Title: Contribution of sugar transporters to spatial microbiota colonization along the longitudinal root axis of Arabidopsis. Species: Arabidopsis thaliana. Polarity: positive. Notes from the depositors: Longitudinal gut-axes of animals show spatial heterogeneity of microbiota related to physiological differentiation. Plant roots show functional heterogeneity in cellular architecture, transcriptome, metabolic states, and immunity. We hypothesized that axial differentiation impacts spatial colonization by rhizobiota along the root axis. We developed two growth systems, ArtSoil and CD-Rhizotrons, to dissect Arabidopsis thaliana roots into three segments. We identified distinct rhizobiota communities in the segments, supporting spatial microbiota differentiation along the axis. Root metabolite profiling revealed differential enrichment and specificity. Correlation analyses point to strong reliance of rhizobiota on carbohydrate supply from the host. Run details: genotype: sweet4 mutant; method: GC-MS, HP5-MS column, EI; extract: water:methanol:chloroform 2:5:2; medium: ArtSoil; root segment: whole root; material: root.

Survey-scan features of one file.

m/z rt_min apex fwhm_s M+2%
262.2 16.91 4.4e3 2 -
160.0 16.91 2.2e3 2 -
337.2 16.91 8.2e3 1 -
178.1 16.91 3.1e3 2 -
129.0 16.91 1.4e4 6 -
80.1 16.91 8.6e3 2 -
94.1 16.91 6.9e3 2 -
150.1 16.91 5.3e3 2 -
163.1 16.91 3.9e3 2 -
164.1 16.91 2.7e3 2 -
116.0 16.91 2.7e3 5 -
95.1 16.92 1.4e4 2 -
93.0 16.92 1.1e4 2 -
108.1 16.92 1.1e4 2 -
121.1 16.92 7.6e3 2 -
107.1 16.92 7.6e3 2 -
135.1 16.92 7.4e3 2 -
91.0 16.92 6.7e3 2 -
136.1 16.92 4.7e3 2 -
122.1 16.92 4.6e3 2 -
132.0 16.92 4.6e3 6 -
159.0 16.92 2.7e3 3 -
335.2 16.92 8.5e3 1 -
105.0 16.92 4.8e3 2 -
119.0 16.92 4.3e3 3 -
173.1 16.92 4.0e3 2 -
357.1 16.93 2.2e3 2 -
98.0 16.93 3.0e3 6 -
337.2 16.96 5.4e3 2 -
202.1 16.96 4.5e3 2 -
189.0 16.96 3.7e3 3 -
262.1 16.97 6.4e3 2 -
364.2 16.97 5.0e3 2 -
305.1 16.97 4.0e3 2 -
394.1 16.97 3.9e3 2 -
393.2 16.97 3.6e3 2 -
221.1 16.97 2.7e3 4 -
395.1 16.97 2.2e3 2 -
336.1 16.97 2.6e3 2 -
365.2 16.97 2.6e3 2 -
357.2 16.99 1.5e4 2 13
372.1 16.99 2.2e3 2 -
82.1 17.05 5.1e3 2 -
106.0 17.05 2.2e3 4 -
143.1 17.05 2.0e4 2 -
134.0 17.05 1.8e4 2 -
71.1 17.05 1.7e4 2 -
171.0 17.05 1.6e4 2 -
111.1 17.05 1.6e4 2 -
67.1 17.05 1.5e4 2 -
72.1 17.05 1.3e4 2 -
241.1 17.05 1.2e4 2 -
84.1 17.05 1.2e4 2 -
85.1 17.05 1.2e4 2 -
105.0 17.05 1.1e4 2 -
61.0 17.05 1.1e4 2 7
89.0 17.05 1.0e4 2 -
99.1 17.05 9.8e3 2 -
327.2 17.05 9.4e3 2 -
70.1 17.05 8.8e3 2 -
188.1 17.05 8.7e3 2 -
135.1 17.05 8.0e3 2 -
173.1 17.05 7.6e3 2 -
93.1 17.05 6.2e3 2 -
101.0 17.05 6.1e3 2 -
107.1 17.05 5.8e3 2 -
125.1 17.05 5.8e3 2 -
96.1 17.05 5.6e3 2 -
154.1 17.05 5.3e3 2 -
355.3 17.05 4.9e3 2 -
283.1 17.05 4.9e3 2 -
269.1 17.05 4.7e3 2 -
68.0 17.05 4.7e3 2 -
86.0 17.05 4.2e3 2 -
87.0 17.05 3.7e3 2 -
110.1 17.05 3.3e3 2 -
168.1 17.05 2.9e3 2 -
312.2 17.05 2.4e3 2 -
109.1 17.06 1.1e4 2 -
215.1 17.06 1.1e4 2 -
112.1 17.06 8.5e3 2 -
199.1 17.06 6.9e3 2 -
121.1 17.06 5.8e3 2 -
311.2 17.06 5.8e3 2 -
223.2 17.06 5.5e3 2 -
174.1 17.06 5.4e3 2 -
123.1 17.06 4.9e3 2 -
339.2 17.06 3.5e3 2 -
139.1 17.06 3.0e3 2 -
167.1 17.06 3.0e3 2 -
140.0 17.06 2.4e3 2 -
175.0 17.06 2.4e3 7 -
237.2 17.06 2.2e3 2 -
292.1 17.08 4.5e3 2 -
200.1 17.08 2.2e3 3 -
291.1 17.08 1.1e4 2 -
153.0 17.09 4.9e3 3 -
190.0 17.09 3.8e3 3 -
307.1 17.09 2.8e3 2 -
271.1 17.09 1.8e4 2 14
204.1 17.09 1.6e4 3 -
270.1 17.09 1.6e4 2 -
345.1 17.09 1.3e4 2 -
305.1 17.09 1.2e4 2 -
387.1 17.09 9.5e3 2 -
225.0 17.09 8.9e3 2 -
169.0 17.09 6.5e3 3 -
367.1 17.09 6.0e3 2 -
319.1 17.09 5.8e3 2 -
205.1 17.09 5.2e3 3 -
113.0 17.09 5.0e3 3 -
189.0 17.09 4.5e3 6 -
231.1 17.09 4.4e3 3 -
331.1 17.09 4.2e3 4 -
381.1 17.09 4.0e3 2 -
280.0 17.09 3.8e3 2 -
332.1 17.09 3.3e3 3 -
396.1 17.09 2.8e3 2 -
208.0 17.09 2.8e3 4 -
180.1 17.09 2.5e3 2 -
320.1 17.09 2.4e3 2 -
267.0 17.09 2.4e3 3 -
137.0 17.09 2.2e3 2 -
206.1 17.09 2.1e3 4 -
217.1 17.10 2.0e4 3 -
369.1 17.10 2.0e4 2 -
587.3 17.10 2.0e4 2 27
344.2 17.10 1.9e4 2 -
318.1 17.10 1.5e4 2 -
239.0 17.10 1.4e4 2 -
230.1 17.10 1.3e4 3 -
370.1 17.10 1.1e4 2 -
394.1 17.10 1.0e4 2 -
407.1 17.10 1.0e4 2 28
181.0 17.10 9.2e3 2 -
373.1 17.10 9.0e3 2 28
433.2 17.10 8.7e3 2 23
285.0 17.10 7.9e3 2 21
308.0 17.10 7.6e3 2 13
497.2 17.10 7.2e3 2 29
383.1 17.10 6.8e3 2 21
432.2 17.10 6.5e3 2 -
245.1 17.10 6.4e3 3 -
142.0 17.10 6.4e3 3 -
389.1 17.10 6.1e3 2 -
306.1 17.10 5.6e3 2 -
221.0 17.10 5.0e3 3 -
395.1 17.10 5.0e3 2 -
371.1 17.10 5.0e3 2 -
281.0 17.10 4.5e3 3 -
226.0 17.10 4.1e3 3 -
469.1 17.10 3.5e3 2 -
209.0 17.10 2.9e3 3 -
333.1 17.10 2.9e3 3 -
254.0 17.10 2.7e3 3 -
391.1 17.10 2.6e3 2 26
360.1 17.10 2.5e3 2 -
151.0 17.10 2.4e3 5 -
471.1 17.10 2.2e3 2 -
152.0 17.10 2.1e3 3 -
329.1 17.10 2.1e3 4 -
512.1 17.10 2.1e3 2 26
246.0 17.10 2.1e3 4 -
197.0 17.10 3.9e3 3 -
470.1 17.10 2.3e3 2 -
72.1 17.12 4.3e3 2 -
115.0 17.12 1.1e4 2 -
244.1 17.12 1.1e4 4 -
218.1 17.12 1.1e4 4 -
210.0 17.12 1.0e4 1 -
324.1 17.12 1.0e4 1 -
155.0 17.12 9.7e3 3 -
259.1 17.12 8.7e3 1 -
216.1 17.12 8.7e3 2 -
157.0 17.12 8.2e3 3 -
139.0 17.12 5.4e3 2 -
253.0 17.12 4.5e3 3 -
102.0 17.12 4.5e3 2 -
141.0 17.12 4.4e3 3 -
158.0 17.12 4.2e3 2 -
232.1 17.12 4.2e3 2 -
195.0 17.12 3.9e3 4 -
182.1 17.12 3.8e3 3 -
219.1 17.12 3.6e3 6 -
172.0 17.12 3.5e3 2 -
80.0 17.12 3.3e3 2 -
260.1 17.12 2.8e3 1 -
284.0 17.12 2.2e3 2 -
100.1 17.12 1.5e4 2 -
297.1 17.12 9.8e3 1 -
516.3 17.12 9.7e3 2 26
274.1 17.12 8.3e3 2 21
488.3 17.12 8.0e3 1 23
426.2 17.12 7.0e3 2 21
154.0 17.12 6.7e3 2 -
346.1 17.12 6.0e3 3 -
114.0 17.12 5.3e3 2 -
188.0 17.12 5.2e3 2 -
531.3 17.12 4.9e3 2 25
140.1 17.12 3.9e3 2 -
